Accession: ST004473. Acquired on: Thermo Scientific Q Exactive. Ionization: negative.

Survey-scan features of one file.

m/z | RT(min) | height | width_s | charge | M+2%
384.951 | 17.93 | 7.8e5 | 3 | - | -
116.072 | 17.93 | 7.4e5 | 9 | - | -
243.075 | 17.93 | 7.3e5 | 3 | - | -
450.980 | 17.93 | 7.1e5 | 5 | - | -
337.111 | 17.93 | 3.9e5 | 3 | - | -
407.081 | 17.93 | 3.6e5 | 4 | - | -
564.931 | 17.93 | 2.5e5 | 4 | - | -
283.133 | 17.93 | 2.4e5 | 2 | - | -
180.932 | 17.93 | 2.4e5 | 9 | - | -
166.984 | 17.94 | 5.9e5 | 3 | - | -
352.946 | 17.94 | 5.4e5 | 4 | - | -
532.925 | 17.94 | 3.5e5 | 3 | - | -
167.065 | 17.94 | 3.3e5 | 6 | - | -
450.923 | 17.94 | 3.2e5 | 3 | - | -
179.976 | 17.94 | 3.0e5 | 3 | - | -
261.979 | 17.94 | 2.9e5 | 3 | - | -
183.014 | 17.94 | 2.7e5 | 6 | - | -
392.938 | 17.94 | 2.7e5 | 4 | - | -
346.956 | 17.94 | 2.4e5 | 4 | - | -
400.925 | 17.94 | 2.4e5 | 3 | - | -
255.108 | 17.94 | 1.0e6 | 3 | 1 | -
478.912 | 17.94 | 3.8e5 | 5 | - | -
325.079 | 17.94 | 3.5e5 | 4 | - | -
99.038 | 17.94 | 3.0e5 | 2 | - | -
345.962 | 17.94 | 2.7e5 | 4 | - | -
314.906 | 17.94 | 2.6e5 | 3 | - | -
318.922 | 17.94 | 2.5e5 | 3 | - | -
298.932 | 17.95 | 1.8e6 | 5 | - | -
302.948 | 17.95 | 7.8e5 | 3 | - | -
156.930 | 17.95 | 6.6e5 | 4 | - | -
217.003 | 17.95 | 6.3e5 | 3 | - | -
278.929 | 17.95 | 6.3e5 | 4 | - | -
156.001 | 17.95 | 6.0e5 | 5 | - | -
100.010 | 17.95 | 4.4e5 | 6 | - | -
368.919 | 17.95 | 3.5e5 | 2 | - | -
171.103 | 17.95 | 2.8e5 | 7 | - | -
131.083 | 17.95 | 1.3e6 | 3 | - | -
194.947 | 17.95 | 1.3e6 | 4 | - | -
176.984 | 17.95 | 1.2e6 | 3 | - | -
130.088 | 17.95 | 1.2e6 | 19 | - | -
276.950 | 17.95 | 1.1e6 | 5 | - | -
105.038 | 17.95 | 6.1e5 | 8 | - | -
200.955 | 17.95 | 6.0e5 | 5 | - | -
267.094 | 17.95 | 4.5e5 | 2 | - | -
349.097 | 17.95 | 4.0e5 | 3 | - | -
270.943 | 17.95 | 3.5e5 | 2 | - | -
482.928 | 17.95 | 3.0e5 | 3 | - | -
195.051 | 17.95 | 3.0e5 | 2 | - | -
134.048 | 17.95 | 2.6e5 | 4 | - | -
156.005 | 17.95 | 2.6e5 | 3 | - | -
135.045 | 17.95 | 2.4e5 | 6 | - | -
270.003 | 17.95 | 2.4e5 | 2 | - | -
101.981 | 17.96 | 2.8e5 | 2 | - | -
112.986 | 17.96 | 2.6e5 | 2 | - | -
157.087 | 17.96 | 2.3e5 | 3 | - | -
